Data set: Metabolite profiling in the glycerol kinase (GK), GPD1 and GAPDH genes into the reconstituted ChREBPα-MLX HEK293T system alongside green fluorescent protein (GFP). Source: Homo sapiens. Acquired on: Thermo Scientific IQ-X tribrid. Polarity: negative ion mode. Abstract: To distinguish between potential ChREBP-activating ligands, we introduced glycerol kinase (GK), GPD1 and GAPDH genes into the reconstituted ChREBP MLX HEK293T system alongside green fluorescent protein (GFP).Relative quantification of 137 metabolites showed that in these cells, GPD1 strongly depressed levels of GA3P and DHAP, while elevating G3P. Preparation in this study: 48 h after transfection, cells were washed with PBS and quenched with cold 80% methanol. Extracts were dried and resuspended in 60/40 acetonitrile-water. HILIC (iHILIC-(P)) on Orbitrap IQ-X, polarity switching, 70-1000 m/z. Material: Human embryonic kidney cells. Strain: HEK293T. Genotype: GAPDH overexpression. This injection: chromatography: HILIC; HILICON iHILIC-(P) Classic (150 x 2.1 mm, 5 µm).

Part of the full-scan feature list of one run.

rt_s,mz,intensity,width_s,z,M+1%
106,135.045,3.6e5,7,-,-
106,195.033,3.5e5,7,-,-
108,115.040,1.2e7,6,1,7
108,157.050,1.0e6,7,1,7
108,211.028,2.3e5,7,-,-
108,231.124,2.3e5,7,-,-
108,99.045,2.0e5,10,-,-
109,353.048,7.5e6,7,1,21
109,173.118,1.4e6,7,1,8
109,127.076,6.2e5,7,1,7
109,227.129,3.7e5,6,1,11
109,271.118,3.1e5,7,1,14
109,169.087,2.8e5,12,1,11
109,231.087,2.6e5,10,1,12
111,245.103,7.5e5,12,1,11
111,139.076,4.7e5,6,-,-
111,199.061,4.1e5,7,1,8
111,371.059,3.0e5,7,1,18
111,171.066,2.7e5,10,1,8
112,97.066,3.1e6,6,1,7
112,173.045,1.9e6,6,1,6
112,159.066,1.4e6,6,1,8
112,101.024,1.4e6,6,1,4
112,201.113,2.5e5,9,-,-
114,220.065,2.7e6,6,1,8
114,125.061,5.6e5,12,1,6
114,478.293,5.4e5,7,1,24
114,192.066,5.0e5,6,1,9
114,169.050,4.6e5,7,1,7
114,126.002,4.1e5,6,-,-
114,436.283,2.7e5,6,1,24
114,234.044,2.5e5,9,1,8
115,241.119,3.6e5,7,1,12
117,190.054,1.4e7,7,1,7
117,117.056,1.1e7,6,1,5
117,188.093,6.6e6,6,1,8
117,101.061,1.4e6,9,1,4
117,194.013,8.8e5,13,1,5
117,203.092,6.4e5,10,1,11
117,213.077,5.0e5,7,1,9
117,452.278,3.3e5,6,1,24
117,71.050,2.5e5,6,-,-
117,176.038,2.0e5,6,-,-
118,143.071,8.9e5,15,1,6
118,142.051,8.6e5,6,1,6
118,148.044,8.0e5,6,1,5
120,121.029,7.4e6,6,1,8
120,209.045,6.5e5,6,1,11
120,130.033,5.1e5,10,-,-
120,112.040,4.2e5,43,1,4
120,159.102,3.7e5,9,1,9
121,174.023,1.3e6,12,1,6
121,178.051,8.9e5,6,1,11
123,582.340,7.7e5,8,1,30
123,175.061,3.6e5,11,1,7
124,435.251,3.8e5,8,1,23
124,172.061,2.8e5,8,1,8
124,111.081,2.2e5,6,-,-
126,129.056,1.6e6,14,1,6
126,556.324,9.6e5,6,1,27
126,146.028,4.7e5,8,1,4
126,409.235,4.5e5,6,1,22
126,188.056,3.5e5,11,1,7
126,235.118,2.2e5,9,1,13
127,145.050,1.3e6,8,1,6
127,87.009,6.9e5,37,-,-
127,176.038,4.5e5,9,1,6
127,217.108,4.3e5,9,1,11
127,127.040,4.2e5,8,1,6
127,128.035,2.6e5,20,1,5
127,554.309,2.3e5,8,1,31
129,143.035,2.8e5,8,-,-
130,87.045,1.1e6,6,1,4
130,136.991,6.3e5,6,1,3
130,275.103,2.9e5,6,1,16
130,528.294,2.1e5,6,-,-
132,178.027,7.6e5,6,-,-
132,357.061,5.3e5,5,-,-
133,192.033,4.4e6,6,1,6
133,162.023,2.8e6,5,1,5
133,103.040,2.1e6,6,1,4
133,115.040,2.0e6,6,1,5
133,114.056,1.3e6,6,1,5
133,100.023,1.0e6,5,-,-
133,144.012,6.0e5,5,1,13
133,158.046,3.8e5,6,1,5
133,84.045,2.6e5,6,-,-
136,252.088,3.0e5,8,1,10
138,96.970,2.0e5,74,-,-
141,94.980,9.3e5,14,1,1
144,110.976,6.8e5,13,1,1
149,103.040,1.0e6,17,-,-
151,100.023,3.0e5,16,1,2
152,134.047,4.4e5,22,-,-
152,145.050,4.2e5,6,1,6
152,121.041,4.2e5,9,1,6
154,162.023,1.0e6,16,1,5
154,191.082,2.3e5,16,1,10
155,115.040,1.0e6,14,1,5
157,94.980,9.4e5,33,-,-
162,129.019,5.6e6,8,1,6
162,85.029,1.7e6,6,1,4
166,88.040,7.4e5,8,1,4
168,166.018,9.6e5,14,1,4
168,160.061,5.8e5,20,1,6
168,115.004,4.5e5,8,1,4
168,252.087,2.7e5,20,1,12
169,130.051,1.2e6,12,1,5
171,218.103,6.1e6,15,1,10
171,168.066,1.6e6,9,1,8
171,88.040,9.7e5,8,1,3
171,190.018,3.6e5,19,1,6
172,281.099,4.1e5,11,1,10
174,126.905,7.8e5,11,-,-
174,173.045,2.4e5,14,1,7
175,190.072,8.7e5,12,1,8
177,89.024,6.1e6,6,-,-
177,94.981,4.2e5,6,-,-
183,89.024,1.5e7,12,1,3
208,89.024,4.1e7,6,-,-
217,89.024,7.2e7,12,1,4
217,187.042,7.6e6,53,1,7
217,186.045,1.7e6,55,-,-
217,221.012,9.3e5,29,-,-
217,87.009,3.4e5,35,-,-
217,181.050,2.8e5,49,1,11
230,89.024,5.7e7,13,1,0
230,293.033,2.2e5,13,-,-
233,160.061,9.1e5,6,1,7
235,103.040,2.7e6,4,-,-
235,119.035,5.0e5,7,1,5
235,199.037,3.3e5,6,-,-
236,146.046,5.4e6,7,1,5
236,102.056,3.0e5,7,1,4
239,94.980,4.3e5,10,-,-
241,112.052,3.0e5,23,1,4
241,326.124,2.3e5,8,1,16
245,124.991,1.4e6,8,1,2
250,237.091,6.0e6,31,1,8
250,90.028,6.3e5,14,-,-
250,475.190,3.3e5,12,1,20
251,89.024,1.7e7,6,1,0
253,76.970,2.4e5,6,-,-
254,128.035,7.9e7,9,1,0
254,89.024,1.9e7,7,1,0
254,129.039,4.7e6,9,1,1
254,94.981,1.0e6,53,-,-
254,90.028,6.4e5,13,1,6
254,144.030,2.6e5,9,1,7
254,126.020,2.5e5,9,1,6
254,112.986,2.3e5,19,-,-
254,257.078,2.2e5,7,1,8
254,82.030,2.1e5,7,-,-
260,322.114,2.1e5,9,1,14
263,217.083,3.0e6,9,1,8
263,455.181,4.9e5,9,1,19
265,116.035,7.3e5,7,1,4
265,74.025,5.0e5,6,1,3
266,146.046,1.0e7,10,1,5
266,98.025,2.8e5,15,1,4
266,104.035,2.4e5,10,1,3
268,74.025,7.4e5,7,1,2
268,116.035,7.0e5,10,1,4
271,164.071,1.3e7,9,1,10
271,147.045,7.7e5,7,-,-
272,89.024,7.7e6,13,-,-
272,80.917,5.7e5,10,-,-
272,78.919,5.0e5,10,-,-
272,192.033,3.1e5,9,1,6
274,187.072,3.4e5,7,1,7
283,89.024,6.1e6,8,-,-
283,203.067,2.2e5,9,1,8
294,116.035,4.0e5,29,1,4
300,130.091,2.1e5,11,1,6
301,130.087,1.6e7,9,1,0
301,131.091,1.1e6,9,1,2
301,94.981,7.8e5,11,-,-
301,121.051,4.2e5,8,1,4
303,89.025,4.5e6,6,-,-
303,151.026,2.1e6,9,1,5
306,116.072,2.4e5,9,1,5
309,94.980,6.2e5,11,-,-
312,94.981,4.7e5,6,-,-
312,96.970,4.2e5,8,-,-
313,192.033,9.4e5,15,1,6
317,130.087,1.0e7,11,1,0
317,131.091,7.2e5,11,1,2
323,96.970,9.1e5,6,-,-
324,187.072,2.5e6,9,1,7
324,148.044,1.5e6,11,1,5
324,185.057,4.8e5,11,1,8
327,94.980,6.3e5,21,-,-
327,256.059,5.8e5,17,1,8
333,203.067,3.6e6,11,1,7
333,173.057,1.2e6,11,1,6
335,89.024,8.2e6,18,-,-
335,96.970,2.1e6,14,-,-
335,243.062,1.1e6,8,1,10
335,98.967,7.7e5,8,-,-
336,203.082,8.2e5,11,1,11
336,157.025,2.9e5,21,-,-
338,89.024,9.4e6,6,-,-
338,96.970,2.5e6,6,-,-
338,113.036,2.2e5,21,1,4
343,155.046,4.9e5,9,1,6
346,256.094,4.9e5,8,1,10
346,92.928,2.5e5,31,-,-
350,146.082,2.7e5,9,1,5
352,152.996,7.4e5,6,1,4
354,187.038,2.1e6,12,1,5
354,255.035,5.2e5,14,1,4
355,89.024,4.8e6,6,-,-
355,192.033,1.4e6,17,1,6
355,96.970,1.3e6,6,-,-
355,233.078,7.0e5,8,1,8
357,173.057,8.6e5,8,1,6
357,333.012,2.1e5,14,1,11
358,116.072,2.6e6,8,1,5
358,208.934,9.3e5,48,-,-
358,392.167,3.9e5,11,1,15
358,210.931,3.5e5,48,-,-
361,116.072,2.8e6,8,1,5
361,180.033,6.1e5,8,1,5
363,236.060,5.3e5,9,1,8
363,206.067,3.7e5,8,1,7
364,242.078,2.5e5,8,1,8
366,114.056,9.1e6,5,1,0
366,105.019,2.3e5,12,-,-
366,102.020,2.2e5,14,-,-
367,360.087,4.9e5,9,1,16
369,114.056,2.2e7,7,1,0
369,115.059,1.2e6,7,1,2
369,112.986,7.0e5,15,-,-
370,89.024,2.1e7,6,1,0
370,98.967,2.2e6,7,1,1
370,149.045,1.5e6,6,1,5
370,154.087,1.2e6,12,1,9
370,90.028,7.7e5,13,-,-
370,142.051,6.5e5,10,1,5
370,101.024,4.5e5,7,1,3
370,232.065,3.9e5,10,1,9
370,134.895,3.4e5,13,-,-
370,125.001,3.1e5,9,-,-
370,132.868,2.7e5,15,-,-
372,131.035,2.3e5,9,1,6
373,215.032,3.0e7,10,1,6
373,179.056,4.4e6,9,1,6
373,367.105,1.3e6,9,1,13
373,275.071,7.3e5,7,1,9
373,143.035,5.5e5,13,1,6
373,161.045,5.3e5,10,1,6
373,113.024,4.6e5,12,1,6
373,87.009,3.8e5,13,1,3
373,366.109,3.2e5,9,-,-
373,119.035,3.0e5,12,1,7
373,71.014,2.8e5,12,1,4
375,89.024,1.9e7,9,-,-
375,96.970,5.6e6,13,1,1
375,157.037,1.7e6,7,1,4
375,112.986,9.1e5,12,1,2
375,323.079,8.5e5,7,1,10
375,245.043,3.9e5,7,-,-
375,108.902,2.2e5,15,-,-
375,322.083,2.1e5,7,-,-
375,288.778,2.0e5,25,-,-
376,135.030,2.0e7,7,1,4
376,75.009,1.2e6,6,-,-
376,117.019,5.6e5,9,1,4
376,92.928,3.4e5,9,-,-
376,222.044,3.1e5,7,1,6
376,94.925,2.2e5,6,-,-
377,279.053,2.8e5,6,-,-
380,111.020,3.2e5,8,1,4
382,287.052,3.0e5,8,1,11
385,348.087,2.7e5,6,1,13
387,165.040,1.1e7,4,1,5
387,128.035,5.3e6,24,1,5
387,167.021,3.6e6,6,-,-
387,316.097,1.9e6,6,1,13
387,211.001,1.8e6,6,-,-
387,149.045,1.4e6,6,-,-
387,208.934,3.4e5,16,-,-
387,75.009,3.4e5,4,-,-
387,190.072,2.8e5,6,1,7
387,173.082,2.7e5,6,-,-
388,89.024,1.6e7,6,1,4
388,245.043,1.4e7,6,1,7
388,96.970,4.3e6,4,1,1
388,378.097,2.5e6,6,1,14
388,305.045,7.0e5,6,1,11
388,94.981,6.6e5,4,-,-
388,299.038,5.2e5,6,1,11
388,168.078,4.9e5,6,-,-
388,140.072,3.7e5,6,-,-
388,87.009,2.9e5,18,-,-
388,179.056,2.7e5,6,-,-
388,147.030,2.6e5,6,-,-
388,134.895,2.1e5,6,-,-
389,180.066,5.9e6,6,-,-
389,114.056,2.7e6,24,1,5
389,116.072,3.3e5,26,-,-
389,139.984,2.7e5,7,-,-
391,355.105,2.1e5,6,-,-
394,195.051,8.8e6,7,1,7
394,101.024,3.1e5,10,1,4
395,217.048,1.2e6,15,-,-
395,385.116,1.1e6,9,1,14
395,219.045,4.1e5,15,1,7
395,384.119,2.7e5,9,-,-
397,181.071,6.2e6,9,1,6
397,89.024,6.0e6,6,-,-
397,165.019,1.5e6,7,1,8
397,176.056,7.2e5,7,1,6
397,280.103,7.0e5,7,1,10
397,160.061,3.4e5,7,1,6
397,158.046,2.3e5,7,1,7
398,308.098,2.1e6,8,1,12
398,121.029,4.7e5,7,1,6
398,355.105,3.1e5,8,1,13
400,94.980,1.1e6,29,-,-
400,371.136,7.7e5,9,1,14
400,347.103,3.6e5,8,1,12
400,112.052,2.6e5,32,-,-
400,205.071,2.2e5,14,-,-
401,102.056,3.1e5,8,1,4
401,235.021,2.4e5,8,1,7
403,234.044,2.2e5,8,1,7
409,195.051,2.3e6,6,1,6
409,282.065,2.5e5,9,1,9
411,215.033,1.0e6,8,1,6
411,383.100,3.0e5,8,1,13
412,89.025,2.7e6,6,-,-
415,124.007,1.9e7,9,1,0
415,249.022,1.8e6,8,1,4
415,499.051,8.5e5,8,1,12
415,79.957,5.4e5,6,-,-
415,125.011,4.4e5,9,-,-
415,624.066,3.3e5,8,1,16
415,749.081,2.9e5,8,1,18
417,118.051,5.4e6,6,-,-
418,74.025,3.8e5,8,1,6
420,89.024,2.9e6,6,-,-
420,74.025,9.3e5,6,1,2
421,118.051,1.1e7,9,1,5
421,195.051,2.2e6,8,1,6
421,298.114,4.4e5,9,1,12
421,383.100,4.0e5,8,1,12
423,173.045,2.9e5,9,1,7
424,231.098,4.0e5,8,1,9
431,215.033,1.9e6,20,1,6
431,270.065,5.2e5,8,1,8
431,367.105,4.1e5,14,1,13
431,113.024,2.5e5,17,1,5
432,307.114,8.7e5,8,1,11
432,179.056,2.5e5,18,-,-
432,187.072,2.4e5,6,1,6
434,253.050,3.4e5,8,1,7
437,130.051,8.7e5,9,1,4
438,89.024,1.0e7,10,1,3
438,286.060,9.4e6,6,1,9
438,154.062,5.7e6,9,1,6
438,94.981,2.1e6,18,-,-
438,166.018,1.2e6,8,1,4
438,116.035,8.2e5,9,1,4
438,236.077,5.8e5,11,1,7
438,76.970,5.7e5,13,-,-
438,168.043,5.7e5,11,1,5
438,74.025,4.8e5,18,-,-
438,191.056,4.4e5,11,1,7
438,130.087,3.4e5,43,1,6
438,116.072,3.2e5,18,-,-
438,147.030,3.1e5,13,1,4
438,112.986,2.9e5,23,-,-
438,126.905,2.2e5,15,-,-
438,249.055,2.1e5,6,1,9
440,96.970,6.4e5,18,-,-
441,88.040,2.6e7,10,1,4
441,161.045,6.9e6,7,1,6
441,218.067,3.9e6,7,1,8
441,664.117,1.3e6,9,1,24
441,99.045,9.6e5,6,1,5
441,131.035,5.1e5,7,1,5
441,101.024,3.8e5,12,1,4
444,88.040,1.9e7,9,1,5
444,130.062,5.9e6,9,1,4
444,152.002,5.8e5,9,1,3
447,171.006,5.4e6,7,1,3
447,387.165,2.8e6,7,1,13
447,108.012,2.5e6,6,1,2
447,318.096,2.0e6,6,1,10
447,346.056,1.0e6,7,1,10
447,365.115,8.9e5,6,1,10
447,78.959,8.2e5,7,-,-
447,256.095,6.9e5,7,1,10
447,242.080,6.3e5,6,1,8
447,112.052,6.1e5,22,1,4
447,197.022,5.7e5,7,1,5
447,292.072,3.7e5,6,1,9
447,299.101,3.1e5,7,1,10
448,110.985,7.7e5,7,-,-
